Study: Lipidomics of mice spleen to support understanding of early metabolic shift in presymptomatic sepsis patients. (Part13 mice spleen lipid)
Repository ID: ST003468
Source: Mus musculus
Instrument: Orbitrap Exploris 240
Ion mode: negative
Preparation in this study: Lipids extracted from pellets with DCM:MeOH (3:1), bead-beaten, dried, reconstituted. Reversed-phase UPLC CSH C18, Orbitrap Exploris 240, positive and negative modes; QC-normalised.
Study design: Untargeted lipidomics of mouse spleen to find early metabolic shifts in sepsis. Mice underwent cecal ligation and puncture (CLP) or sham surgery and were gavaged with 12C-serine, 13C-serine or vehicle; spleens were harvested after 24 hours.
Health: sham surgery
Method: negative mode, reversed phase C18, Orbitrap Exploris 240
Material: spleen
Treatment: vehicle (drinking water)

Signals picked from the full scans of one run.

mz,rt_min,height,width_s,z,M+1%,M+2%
667.141,7.67,4.8e7,7,1,64,49
713.146,7.67,3.1e6,8,1,69,52
836.543,7.67,2.2e6,9,1,51,15
871.183,7.67,2.2e6,7,1,72,-
593.122,7.67,1.7e6,8,-,-,-
902.113,7.68,9.4e6,5,1,76,60
892.084,7.68,4.3e6,7,1,71,88
873.159,7.68,4.1e6,16,1,73,60
793.168,7.68,2.6e6,8,1,71,92
843.167,7.83,1.9e6,7,1,72,54
786.528,7.86,3.1e6,9,1,51,-
893.155,7.87,2.3e6,7,1,84,71
828.575,7.88,7.9e6,11,1,52,14
743.139,7.88,5.7e6,7,1,73,58
833.189,7.88,2.0e6,7,1,71,60
879.193,7.88,1.7e6,7,1,75,68
738.507,7.89,1.2e7,9,1,46,12
878.591,7.89,1.8e6,9,1,56,18
1040.122,7.98,4.6e6,18,1,84,102
1021.196,8.00,9.8e6,14,1,92,84
1032.091,8.00,4.2e6,15,1,73,65
1030.093,8.00,3.0e6,15,1,95,-
1044.118,8.00,2.4e6,17,1,48,-
1050.151,8.02,4.3e6,7,1,87,79
943.204,8.05,8.7e6,9,1,68,46
941.205,8.05,7.7e6,9,1,88,-
969.224,8.05,3.1e6,9,1,89,50
224.027,8.05,2.1e6,8,1,9,-
225.025,8.05,1.5e6,8,-,-,-
951.234,8.06,1.1e8,8,1,89,82
313.078,8.06,4.3e7,8,1,23,13
239.060,8.06,2.7e7,8,-,-,-
223.028,8.06,1.6e7,8,-,-,-
387.097,8.06,5.2e6,8,1,30,18
297.047,8.06,4.2e6,8,-,-,-
240.059,8.06,3.7e6,7,1,9,7
241.056,8.06,2.8e6,8,-,-,-
977.230,8.06,2.4e6,8,1,78,63
1019.221,8.06,1.7e6,10,1,93,-
968.223,8.08,3.3e6,9,-,-,-
202.079,8.09,3.2e6,16,-,-,-
461.116,8.09,3.0e6,8,1,43,-
764.522,8.14,8.3e6,11,1,50,-
743.139,8.16,9.6e7,10,1,70,58
833.189,8.18,1.1e7,11,1,81,68
789.144,8.18,7.0e6,9,1,74,57
797.603,8.18,6.4e6,9,1,49,14
896.185,8.18,3.0e6,10,1,76,69
869.165,8.19,7.6e6,9,1,78,96
815.178,8.19,2.8e6,10,1,76,69
932.105,8.20,5.4e6,7,1,81,67
903.152,8.20,3.8e6,6,1,80,71
922.077,8.20,3.4e6,6,1,91,106
947.181,8.21,8.4e6,9,1,80,-
950.181,8.21,3.0e6,8,1,47,23
714.508,8.22,4.1e6,9,-,-,-
567.088,8.25,3.6e6,8,1,52,35
810.565,8.25,2.1e6,8,1,51,13
521.082,8.25,2.0e6,7,1,53,32
715.511,8.25,1.8e6,10,1,27,-
829.579,8.25,1.7e6,11,1,29,-
667.141,8.30,5.8e6,7,1,64,48
746.512,8.31,1.9e7,9,1,47,12
893.155,8.38,1.8e6,10,1,79,68
740.523,8.49,2.4e6,11,1,45,13
772.528,8.54,3.8e6,13,1,49,15
812.581,8.67,4.0e6,11,1,50,13
838.596,8.87,6.0e6,11,1,54,15
1085.128,8.98,3.9e6,10,1,107,108
790.500,8.99,2.0e6,10,1,50,12
722.512,9.00,3.1e7,9,1,46,12
854.591,9.00,2.6e6,10,1,49,13
775.596,9.03,2.9e6,10,1,50,15
817.157,9.07,9.2e6,9,1,76,66
878.591,9.07,2.0e6,9,1,54,22
1025.159,9.07,1.8e6,12,1,97,92
907.207,9.09,2.3e6,9,1,87,83
727.107,9.10,3.8e6,10,1,69,55
748.528,9.15,9.9e6,14,1,48,13
778.560,9.16,4.2e7,10,1,47,12
206.973,9.16,5.0e6,75,1,5,2
846.547,9.19,2.6e6,12,1,46,13
838.559,9.24,2.7e6,11,1,49,14
804.575,9.47,2.3e7,14,1,47,13
872.562,9.47,1.8e6,15,1,51,14
817.157,9.53,8.1e6,10,1,78,68
961.212,9.53,4.2e6,10,1,79,63
727.107,9.53,3.1e6,10,1,69,56
980.134,9.53,2.0e6,11,1,78,96
972.106,9.54,1.9e6,10,1,69,52
907.207,9.56,2.7e6,10,1,86,77
970.108,9.56,1.6e6,10,1,79,-
1021.199,9.57,1.7e6,11,1,91,81
750.543,9.59,2.1e6,12,1,50,15
766.539,9.69,1.9e6,10,1,50,13
572.481,9.70,1.9e6,8,1,35,30
582.510,9.71,5.4e6,8,1,41,9
788.544,9.71,2.6e6,12,1,51,-
650.497,9.71,2.2e6,7,1,42,8
1087.127,9.75,1.7e6,8,1,61,41
790.539,9.76,1.0e7,10,1,49,-
854.591,9.77,1.5e7,11,1,56,16
803.105,9.82,6.7e6,11,1,76,65
830.591,9.82,4.1e6,14,1,50,15
880.606,9.89,1.6e6,11,1,53,17
965.195,10.17,5.8e6,8,1,91,86
893.155,10.17,3.2e6,10,1,80,74
830.591,10.18,1.1e7,12,1,50,14
875.145,10.18,2.3e6,9,1,85,73
716.523,10.22,2.0e6,14,1,40,10
1025.161,10.30,4.5e6,11,1,95,92
1106.110,10.44,4.6e6,23,-,-,-
1109.108,10.44,1.7e6,24,1,60,-
817.157,10.45,2.2e6,9,1,77,63
743.139,10.46,1.1e7,8,1,75,62
1095.216,10.47,7.5e6,18,1,104,95
907.207,10.50,1.9e6,8,-,-,-
202.079,10.51,2.8e6,10,-,-,-
1093.240,10.51,2.2e6,13,-,-,-
1025.253,10.52,7.7e7,10,1,98,92
239.060,10.52,1.6e7,10,-,-,-
1017.222,10.52,7.1e6,12,1,69,47
1015.224,10.52,5.8e6,12,1,94,-
387.097,10.52,5.7e6,10,-,-,-
314.078,10.52,3.8e6,10,-,-,-
1042.242,10.52,3.7e6,13,1,102,-
315.075,10.52,2.4e6,10,-,-,-
766.539,10.53,3.6e7,11,1,49,12
223.028,10.53,1.2e7,10,-,-,-
834.526,10.53,2.8e6,12,1,46,15
297.047,10.53,2.2e6,10,-,-,-
240.059,10.53,2.0e6,10,1,9,-
896.496,10.53,1.6e6,12,1,51,16
224.027,10.53,1.6e6,10,1,11,-
1051.249,10.54,1.6e6,12,1,93,86
313.078,10.55,1.8e7,10,-,-,-
1044.241,10.55,3.2e6,12,1,64,-
1020.221,10.55,2.0e6,12,-,-,-
388.097,10.55,1.8e6,10,-,-,-
241.056,10.55,1.8e6,9,-,-,-
1094.240,10.58,2.3e6,13,-,-,-
1116.139,10.59,6.0e6,20,1,63,46
1114.140,10.59,5.0e6,20,1,89,-
1107.110,10.59,3.8e6,23,1,83,-
1124.169,10.59,3.3e6,16,1,106,101
1104.111,10.59,3.2e6,23,1,92,-
792.553,10.67,3.1e6,10,1,48,14
764.581,10.92,2.6e6,13,1,43,12
742.539,10.96,5.1e6,11,1,45,13
750.544,11.04,7.1e6,11,1,49,13
206.973,11.06,4.0e6,31,1,5,2
774.544,11.08,3.9e6,12,1,49,-
790.596,11.14,4.3e6,15,1,49,13
1025.161,11.17,2.1e6,19,1,96,94
988.046,11.44,2.2e6,9,1,64,54
986.048,11.44,1.6e6,11,1,85,-
743.139,11.45,1.7e6,10,1,72,59
750.544,11.97,9.4e6,13,1,48,13
776.559,12.09,1.6e6,12,1,49,-
1011.200,12.10,2.5e6,11,1,97,88
806.591,12.19,1.9e6,15,1,49,15
1046.124,12.55,2.7e6,14,1,70,60
1044.126,12.55,2.1e6,14,1,85,-
832.607,12.55,2.1e6,28,1,52,-
855.659,12.57,3.6e6,13,1,50,16
1054.155,12.57,2.5e6,12,1,86,107
1035.230,12.58,3.3e6,12,1,92,81
249.978,12.65,2.2e6,3,-,-,-
235.926,12.65,1.8e6,3,-,-,-
1057.155,12.65,1.6e6,13,-,-,-
1101.089,12.78,1.7e6,12,-,-,-
1079.187,12.79,2.5e6,13,1,97,101
1011.200,12.80,4.4e6,11,1,102,90
1003.170,12.80,2.1e6,11,1,65,44
1001.171,12.80,1.7e6,11,1,86,-
794.570,12.84,4.3e6,13,1,51,14
1102.087,13.05,2.2e6,7,1,71,47
1100.088,13.05,1.9e6,7,1,95,-
1028.190,13.07,2.1e6,5,1,95,99
965.195,13.08,1.0e7,6,1,91,84
1003.170,13.08,2.2e6,6,1,68,45
1001.171,13.08,1.7e6,8,1,87,-
875.145,13.09,3.7e6,6,1,86,74
1079.188,13.09,2.4e6,7,1,93,106
593.122,13.14,2.7e6,5,-,-,-
594.123,13.16,1.9e6,4,1,55,24
1180.122,13.17,3.6e6,7,1,87,88
1179.126,13.17,1.8e6,8,-,-,-
1169.239,13.19,5.9e6,6,1,104,87
203.087,13.19,2.8e6,5,-,-,-
1099.271,13.20,1.7e8,4,1,109,105
239.060,13.20,5.5e7,4,-,-,-
223.028,13.20,5.0e7,4,-,-,-
313.078,13.20,2.0e7,4,1,22,16
1091.241,13.20,1.3e7,4,1,80,54
1089.242,13.20,1.1e7,4,1,98,-
202.079,13.20,8.9e6,5,1,10,-
387.097,13.20,8.8e6,4,1,30,17
240.059,13.20,7.3e6,4,1,12,8
241.056,13.20,6.4e6,4,-,-,-
